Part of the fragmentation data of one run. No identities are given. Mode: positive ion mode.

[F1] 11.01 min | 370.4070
strong (>30%): 370.4054
medium (5-30%): 136.9320 202.2178 204.0871 210.9705 212.2365 248.9804 259.2781 267.1009 326.3764 327.2271 338.9973 347.7556 348.1009

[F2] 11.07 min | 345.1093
strong (>30%): 345.1071
medium (5-30%): 135.1261 156.1371 157.1429 164.9464 186.9002 189.9736 243.9937 245.2325 264.2688 264.8904 278.0017 290.9950 294.7174

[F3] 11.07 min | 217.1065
strong (>30%): 217.1056
medium (5-30%): 134.9781 140.9148 184.8842 193.0029
weak (<5%): 156.9808 188.0965 215.1500

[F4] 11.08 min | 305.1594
strong (>30%): 305.1592
medium (5-30%): 149.1322 160.1157 184.8896 192.9421 206.1049 212.2384 217.1519 243.9159 249.0808 272.1697 275.2345 284.1408 285.2254

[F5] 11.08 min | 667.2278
strong (>30%): 345.1062
medium (5-30%): 156.1383 346.1086 347.1039
weak (<5%): 157.1548 348.2901

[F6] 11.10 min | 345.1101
strong (>30%): 345.1060
medium (5-30%): 156.1385
weak (<5%): 97.0059 135.0035 157.1402 196.9406 217.1607 250.2538 255.1320 260.9695 295.0763 296.9595 301.2516 309.6793

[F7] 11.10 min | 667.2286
strong (>30%): 345.1063
medium (5-30%): 156.1379 346.1085 347.1009
weak (<5%): 348.1082

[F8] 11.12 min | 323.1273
strong (>30%): 156.1386
medium (5-30%): 154.9998 157.1430 172.1181 188.9547 226.9527 230.8428 235.9720 251.0731 292.1335 306.2776 312.2342 321.1233 321.2517

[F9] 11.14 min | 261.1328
strong (>30%): 261.1296
medium (5-30%): 154.0400 171.9641 195.9532 203.1400 259.0902 259.2839
weak (<5%): 119.0913 158.9619 203.9819 237.0831 238.8022 258.8809

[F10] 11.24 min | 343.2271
strong (>30%): 343.2240
medium (5-30%): 105.0660 212.2326 235.0496 241.8534 251.9630 280.9094 285.2959 286.3558 304.2642 313.9525 318.0954 324.2943 341.2693

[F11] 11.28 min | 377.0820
strong (>30%): 377.0793
medium (5-30%): 97.9982 118.9175 128.9859 134.9988 148.0477 156.1363 212.9231 305.2334 309.9994 332.2266 374.3051 375.2987 375.3237

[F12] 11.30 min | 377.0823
strong (>30%): 377.0779
medium (5-30%): 202.9611 205.9220 374.3051 375.3059
weak (<5%): 136.9272 142.9776 156.1329 225.9792 235.1105 254.0744 331.2117 336.2945 348.2937

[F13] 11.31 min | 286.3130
strong (>30%): 286.3089
medium (5-30%): 111.0798 133.1025 143.1443 149.9961 153.1273 161.0952 177.9870 180.9858 189.1296 212.9463 220.8923 269.2255 284.2849

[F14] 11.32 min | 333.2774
strong (>30%): 122.0457 177.0642 195.1488 218.0413 264.9550 293.1876 293.2466 301.2791 304.1808 305.2090 333.2782
medium (5-30%): 227.8859 242.9378 294.2085

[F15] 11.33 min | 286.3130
strong (>30%): 286.3102
medium (5-30%): 121.1043 161.0916 177.1331 180.1120 207.8743 224.9094 225.9073 252.1557 269.2268
weak (<5%): 119.0804 181.9382 243.2263 275.9943

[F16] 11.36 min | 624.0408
strong (>30%): 622.0290
medium (5-30%): 393.9677 455.9876 477.9890 540.0071 558.0139
weak (<5%): 245.9343 250.9152 289.9411 331.9549 333.9465 351.9560 415.9693 475.9999

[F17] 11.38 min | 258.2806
strong (>30%): 158.0449 158.1049 174.8679 181.8819 211.9254 256.2617

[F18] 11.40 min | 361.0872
strong (>30%): 172.1151
medium (5-30%): 116.0528 173.1196 174.1108 361.0892
weak (<5%): 175.1074 200.0051 209.9888 210.9069 244.9646 261.0661 273.2243 301.2102 311.0011

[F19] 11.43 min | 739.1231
strong (>30%): 116.0537 172.1152 401.0231 739.1158
medium (5-30%): 117.0577 173.1168 402.0267 403.0220 404.0242 419.0287 421.0279
weak (<5%): 118.0468 203.1953 423.0426

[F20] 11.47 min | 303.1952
strong (>30%): 303.1920
medium (5-30%): 107.0871 121.0694 132.9626 133.0062 165.9807 179.0055 239.1376 259.1692 262.1799 280.1495 285.2188 295.1859 301.2517

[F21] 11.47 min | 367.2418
strong (>30%): 367.2385
medium (5-30%): 111.1240 147.1170 184.0742 257.2313 271.2050 288.9178 300.9029 324.1977 325.0296 327.2330 338.1184 365.1351 365.2576

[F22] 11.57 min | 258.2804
strong (>30%): 148.1205 192.0007 215.2441 226.0990 239.1499 256.2586 258.2828
medium (5-30%): 128.9656

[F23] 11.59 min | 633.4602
strong (>30%): 633.4556
medium (5-30%): 135.0174 150.1302 231.1815 283.0783 283.2591 294.9019 304.9762 312.2024 407.1327 481.9402 544.0994 609.3546 631.5822

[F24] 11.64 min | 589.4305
strong (>30%): 589.4266
medium (5-30%): 151.1514 206.0451 209.1131 212.0009 226.9438 258.0300 261.1402 289.8659 294.6870 310.1736 383.8480 426.3198 505.3656

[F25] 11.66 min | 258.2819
strong (>30%): 106.9369 166.9796 186.9330 204.9951 225.0350 231.1333 240.1389 250.9502 256.0740 258.2782

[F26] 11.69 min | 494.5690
strong (>30%): 494.5659
medium (5-30%): 168.0485 182.9518 197.9754 203.1670 204.1326 207.9692 227.1387 259.0763 272.9152 299.1449 330.9043 409.8843 428.2408

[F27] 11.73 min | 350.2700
strong (>30%): 309.2174
medium (5-30%): 151.1171 172.1155 174.8969 184.0708 224.9245 267.1692 282.2721 285.8712 310.2198 327.2286 333.2761 335.2883 350.2744

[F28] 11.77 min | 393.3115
strong (>30%): 226.2153 393.3069
medium (5-30%): 116.0552 162.9411 180.0482 227.2187 264.2788 282.2736 283.2759 297.1004 310.9872 338.0051 372.2551 382.7336

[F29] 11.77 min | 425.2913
strong (>30%): 425.2864
medium (5-30%): 154.9379 162.9487 175.1497 184.0815 186.1393 202.9884 263.1314 273.1290 324.7391 328.2127 366.8683 385.2761 422.3784

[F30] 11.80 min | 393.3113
strong (>30%): 393.3078
medium (5-30%): 135.0013 149.0205 226.2188 227.2197 253.1746 272.0742 280.9096 286.8412 329.2447 381.3060 383.0179 390.2769 391.7645

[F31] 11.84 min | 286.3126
strong (>30%): 286.3086
medium (5-30%): 109.0671 109.1024 121.0956 135.0822 135.1192 142.0820 173.0971 187.1044 211.1497 236.9022 261.2408 268.1882 284.2951

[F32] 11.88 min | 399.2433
strong (>30%): 399.2406
medium (5-30%): 169.0484 171.0779 172.1159 172.9834 209.1167 321.2072 339.2158 353.2924 355.2161 381.2260 383.2787 385.2253 397.2945

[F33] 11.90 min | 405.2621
strong (>30%): 337.2708 338.2742
medium (5-30%): 107.0912 132.9258 135.1192 142.0511 184.0723 262.2539 339.2757 341.1625 365.2271 381.2165 385.2761 403.4069

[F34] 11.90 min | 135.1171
strong (>30%): 106.0667 115.0539 120.0791 121.0885 124.0813 132.0851 133.0819
medium (5-30%): 93.0638 108.0759 122.0897

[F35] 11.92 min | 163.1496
strong (>30%): 98.9364 120.0816 121.0891 122.0942 134.0951 135.1038 136.1181 146.0881 147.0857 149.1250 161.1061 163.1469
medium (5-30%): 148.1126 161.0691

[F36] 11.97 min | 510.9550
strong (>30%): 347.2938 366.2691 510.9506
medium (5-30%): 310.3063 328.3191 336.2585 347.7952 347.9449 354.2653 356.2968 356.8007 367.2735 384.2774 494.1484

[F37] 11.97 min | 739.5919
strong (>30%): 366.2678 384.2773 412.2732 739.5839
medium (5-30%): 212.2356 243.2389 367.2693 372.2690 385.2851 408.2600 409.2653 413.2725 414.2733 579.4301

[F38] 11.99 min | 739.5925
strong (>30%): 366.2668 384.2771 412.2711 739.5822
medium (5-30%): 350.3037 367.2700 372.2843 408.2625 409.2618 411.2700 413.2702 414.2733 693.5696 694.5928

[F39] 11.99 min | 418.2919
strong (>30%): 350.3028
medium (5-30%): 351.3080 416.2869
weak (<5%): 94.0879 287.8833 320.3354 338.2609 350.9731 369.2390 370.2301 375.7725 402.2842 408.7083 416.7621

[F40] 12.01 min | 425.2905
strong (>30%): 425.2885
medium (5-30%): 100.0161 135.1144 204.0869 281.1761 326.2574 346.9427 347.7924 350.3026 384.2686 423.2862
weak (<5%): 119.0869 343.2497 380.2182

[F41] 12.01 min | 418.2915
strong (>30%): 350.3035 351.3059
medium (5-30%): 184.0731 240.2373 257.2246 316.9568 334.0137 336.2559 343.2976 369.1891 388.2974 388.7760 405.7443 416.4127

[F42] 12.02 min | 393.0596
strong (>30%): 116.0518 172.1157 204.0864 350.3004 393.0544
medium (5-30%): 128.1464 162.0326 172.9989 188.9667 205.0895 337.2549 349.0034 351.2992 362.7739

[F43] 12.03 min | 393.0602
strong (>30%): 172.1156 393.0559
medium (5-30%): 116.0528 173.1184 188.9695 204.0891 350.2997 351.3086
weak (<5%): 206.9844 223.0865 227.0784 247.9387 326.2251 391.2265

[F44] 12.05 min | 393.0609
strong (>30%): 172.1157 393.0555
medium (5-30%): 116.0526 173.1165 188.9657 204.0871
weak (<5%): 117.0528 138.0403 174.1175 205.0947 245.0891 350.3016 381.7060 391.2640

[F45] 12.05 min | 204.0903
strong (>30%): 130.0698 204.0873
medium (5-30%): 118.0727 119.0717 126.9574 128.1466 128.9565 148.0230 162.0352 162.1264 174.1317 175.1389 186.1255 202.1412

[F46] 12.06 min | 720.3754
strong (>30%): 172.1158 393.0559
medium (5-30%): 116.0526 184.0734 204.0862 350.3037 351.3061 394.0576 395.0515
weak (<5%): 173.1192 188.9681 350.2638 396.0531

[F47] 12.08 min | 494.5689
strong (>30%): 494.5663
medium (5-30%): 147.0011 165.9216 184.8842 220.9308 239.1621 240.9628 244.7964 333.8430 342.8997 418.2628 433.3046 458.4915 492.3046

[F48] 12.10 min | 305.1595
strong (>30%): 305.1564
medium (5-30%): 144.0912 158.9619 163.9052 197.0328 198.9875 244.1865 262.9377

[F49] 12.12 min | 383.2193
strong (>30%): 172.1156 383.2152
medium (5-30%): 116.0528 173.1194 174.1103
weak (<5%): 118.0555 122.0941 150.0499 156.1392 241.0000 289.0937 338.1587 366.2624 366.3842

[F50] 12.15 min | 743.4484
strong (>30%): 172.1152 383.2163
medium (5-30%): 116.0527 174.1112 184.0728 384.2188 385.2159
weak (<5%): 156.1389 173.1190 226.9496 386.2092 394.8309 401.2171 740.6686

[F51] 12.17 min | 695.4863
strong (>30%): 172.1152 383.2156 384.2196
medium (5-30%): 116.0534 130.0754 156.1341 173.1175 317.8186 335.2556 385.2111
weak (<5%): 153.1027 334.7271 336.2624 692.4946

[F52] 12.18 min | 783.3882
strong (>30%): 184.0745
medium (5-30%): 156.1398 172.1155 173.0881 304.9102 335.2636 424.3985 467.3120 473.3006 475.3084 477.3550 529.3596 766.6680 777.8433

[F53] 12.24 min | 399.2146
strong (>30%): 399.2101
medium (5-30%): 310.3051
weak (<5%): 119.0902 145.1059 148.1228 150.0864 150.1273 172.1259 240.0215 243.0618 301.1306 365.1357 365.2992 379.3186

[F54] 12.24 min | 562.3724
strong (>30%): 562.3661
medium (5-30%): 226.9526 260.2274 282.0513 286.0965 288.8466 333.1560 347.2472 409.3403 523.0095 551.7112 559.4110 560.3829 560.4178

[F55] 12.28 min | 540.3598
strong (>30%): 540.3528
medium (5-30%): 95.0498 157.1404 177.1093 200.9546 221.1468 256.8960 265.2629 309.1505 397.3697 499.3877 537.6119 538.5641 538.8016

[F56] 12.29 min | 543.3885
strong (>30%): 540.8549 543.3853
medium (5-30%): 147.0035 150.1230 172.1154 195.0794 226.9556 455.1780 481.2110 511.3105 540.3545 540.5423 541.3547 541.8444

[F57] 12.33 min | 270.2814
strong (>30%): 270.2787
medium (5-30%): 128.9475 132.9855 134.9989 145.1011 146.9577 171.1143 176.1571 200.9547 212.1602 228.2346 255.2337 268.0351
weak (<5%): 186.1366

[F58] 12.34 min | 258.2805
strong (>30%): 173.1536 219.1949 258.2816
medium (5-30%): 95.0832 107.0809 125.1009 135.1238 149.1322 153.1249 159.1451 163.9434 171.1404 196.1817 256.2776

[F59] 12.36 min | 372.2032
strong (>30%): 115.0864 139.1352 372.1995
medium (5-30%): 96.0803 138.1235 140.1400 161.1322 172.1168 200.0845 243.2233 244.0762 302.2167 370.3234 370.3608

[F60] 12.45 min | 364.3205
strong (>30%): 364.3183
medium (5-30%): 99.9803 129.9847 158.9625 168.0872 184.0733 226.9496 247.8856 258.9769 264.2689 295.1926 322.2691 324.0794 362.2408

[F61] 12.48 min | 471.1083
strong (>30%): 172.1143 471.1029
medium (5-30%): 163.1518 184.0732 200.9546 217.9627 274.1295 275.2378 285.0371 286.0410 323.1806 341.2506 394.3327 468.4339

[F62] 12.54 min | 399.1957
strong (>30%): 172.1159
medium (5-30%): 116.0532 173.1189 174.1106 184.0713 399.1932
weak (<5%): 172.1961 173.0802 226.9526 341.3573 349.0297 349.9896 355.9983 397.2945

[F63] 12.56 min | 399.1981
strong (>30%): 172.1159
medium (5-30%): 116.0526 173.1185
weak (<5%): 174.1127

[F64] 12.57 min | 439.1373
strong (>30%): 172.1147 399.1908
medium (5-30%): 116.0522 117.0569 174.1133 185.0818 193.0665 288.9176 365.7558 395.3024 400.1941 401.1938 420.3289 439.1319

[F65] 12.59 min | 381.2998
strong (>30%): 172.1155 381.2964
medium (5-30%): 151.9868 174.1104 191.0065
weak (<5%): 107.0809 116.0523 140.0186 147.1170 181.0616 200.0389 245.1422 271.2082 305.0007

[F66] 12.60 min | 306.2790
strong (>30%): 306.2769
weak (<5%): 119.9268 121.1044 163.1113 164.1499 168.0098 178.8271 206.0878 248.1489 258.1129 260.8860 302.2335 304.1949 304.2947

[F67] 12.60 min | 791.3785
strong (>30%): 172.1150 184.0726 415.1664 416.1720 788.6215
medium (5-30%): 116.0540 185.0794 204.0928 338.1953 417.1612 557.3916 787.6699 788.6600 789.6293

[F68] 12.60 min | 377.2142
strong (>30%): 116.0525 172.1156
medium (5-30%): 170.1655 170.9972 173.1132 174.1098 175.1127 190.1575 222.1840 310.0087 332.2197 334.2578 353.1578 375.3238

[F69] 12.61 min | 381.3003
strong (>30%): 381.2979
medium (5-30%): 109.0962 109.1128 157.0182 172.1194 184.0733 204.1041 269.0983 292.2933 296.1747 314.9442 364.2768 372.2817 379.3535

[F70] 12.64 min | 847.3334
strong (>30%): 172.1159 455.1284 456.1290 457.1266
medium (5-30%): 116.0527 128.1446 156.1367 184.0730 352.1086 354.1014 395.1580 458.1284 471.1024 847.3251

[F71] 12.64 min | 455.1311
strong (>30%): 415.1869 416.1886
medium (5-30%): 133.1072 172.1162 184.0868 288.0625 395.1555 397.1795 417.1825 435.3157 452.4323 452.5177 453.4236 453.5197

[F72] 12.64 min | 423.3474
strong (>30%): 423.3452
medium (5-30%): 93.0695 138.9796 226.9617 234.0439 265.0492 267.2114 311.8334 353.1091 354.0222 356.0134 367.3181 412.8631 421.3408

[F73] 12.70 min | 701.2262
strong (>30%): 172.1162 184.0727 318.0063 439.1315 471.1039 701.2213
medium (5-30%): 116.0517 140.1423 173.1169 204.0866 299.9966 320.0052 473.1008 561.5224

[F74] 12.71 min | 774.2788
strong (>30%): 156.1379 172.1156 184.0734 455.1262 457.1245
medium (5-30%): 116.0506 146.9842 151.1513 226.9556 270.9854 402.1886 456.1295 458.1581 476.7727

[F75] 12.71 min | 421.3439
strong (>30%): 382.0731 421.3390
medium (5-30%): 116.0554 172.1155 184.0733 254.2443 299.9939 310.3094 318.0067 319.0023 320.0038 400.0837 402.0758
weak (<5%): 383.0812

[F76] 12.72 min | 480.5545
strong (>30%): 439.1331 441.1432 478.4393 480.5496
medium (5-30%): 168.1388 184.8869 218.1590 218.9210 240.0802 242.9875 326.9339 331.1250 462.2493 465.0734

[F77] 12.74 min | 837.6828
strong (>30%): 146.9827 184.0741 776.5762 835.6606
medium (5-30%): 264.2681 301.9014 415.1851 652.6011 654.5952 654.6333 656.5934 778.5925 778.6116 833.6433

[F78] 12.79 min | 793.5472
strong (>30%): 184.0701 542.4912 725.5475 793.5435
medium (5-30%): 185.0742 466.5464 537.6243 543.4914 666.4962 678.1488 723.6603 726.5593 790.6382 791.6277

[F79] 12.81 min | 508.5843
strong (>30%): 508.5817
medium (5-30%): 137.1298 150.1301 181.1684 200.9459 258.0965 277.8288 446.7881 450.0036 453.2560 465.2272 472.2417 506.3178 506.4633

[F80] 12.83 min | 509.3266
strong (>30%): 507.3689 507.4788 509.3212
medium (5-30%): 189.0967 239.0696 264.0487 294.0923 383.6875 385.2602 420.7980 421.2431 466.2067 467.2033 507.4159

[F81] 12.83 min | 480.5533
strong (>30%): 478.3373 478.4393 480.5476
medium (5-30%): 140.1433 150.1277 173.0801 184.0758 259.2778 331.2805 381.3094 399.0812 438.3439 439.1345 441.1318

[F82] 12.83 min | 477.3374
strong (>30%): 107.0499 475.3224 477.3333
medium (5-30%): 172.1153 192.1384 256.3061 270.9797 411.2750 417.3269 433.3167 439.1314 459.3126 474.3135 475.3740

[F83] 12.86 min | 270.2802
strong (>30%): 270.2788
medium (5-30%): 109.1066 132.9878 138.1363 140.9739 197.0356 205.0035 213.1701 214.0427 215.0017 218.0444 231.0091
weak (<5%): 203.0251 229.2188

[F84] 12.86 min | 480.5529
strong (>30%): 480.5490
medium (5-30%): 123.0901 125.1059 172.1142 201.0873 240.9907 381.3328 436.4920 439.1328 441.1195 441.2909 477.3290 478.3311 478.4387

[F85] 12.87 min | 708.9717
strong (>30%): 184.0728 356.3506 705.5724 708.9625
medium (5-30%): 150.1351 185.0775 186.0732 350.3014 353.3023 357.3566 378.3323 565.5505 706.5739 707.2602

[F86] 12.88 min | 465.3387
strong (>30%): 133.1002 135.0023 230.2495 242.2899 261.9445 268.2012 350.0528 399.2842 427.7053 462.3476 462.4096 463.1381 463.3096 463.4095

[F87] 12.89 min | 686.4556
strong (>30%): 686.4478
weak (<5%): 150.1255 179.1120 196.1176 246.9810 265.0363 273.1848 327.0311 378.2935 378.3258 379.3304 459.0459 503.8856 684.3671

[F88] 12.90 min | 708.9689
strong (>30%): 184.0745 185.0739 705.5757
medium (5-30%): 125.0004 150.1450 216.9174 350.1759 350.3062 356.3627 565.5465 673.9424 705.4597 706.2395 706.5741

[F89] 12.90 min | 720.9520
strong (>30%): 184.0730 542.4877 664.4285 666.4749 686.4470 686.9468 718.8307
medium (5-30%): 150.1230 185.0791 282.2955 379.8273 577.5508 717.6047 718.7198

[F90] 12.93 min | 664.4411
strong (>30%): 664.4431
weak (<5%): 184.0754 259.0919 343.1912 355.0042 427.1672 463.9034 530.8380 652.4658 661.2439 661.4322 661.9657 662.3805 662.4530

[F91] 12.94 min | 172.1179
strong (>30%): 116.0551 132.9613 172.1198

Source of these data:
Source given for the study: mixed oral bacterial isolates
Instrument: maXis
Sample: material: biofilm extract
Dataset: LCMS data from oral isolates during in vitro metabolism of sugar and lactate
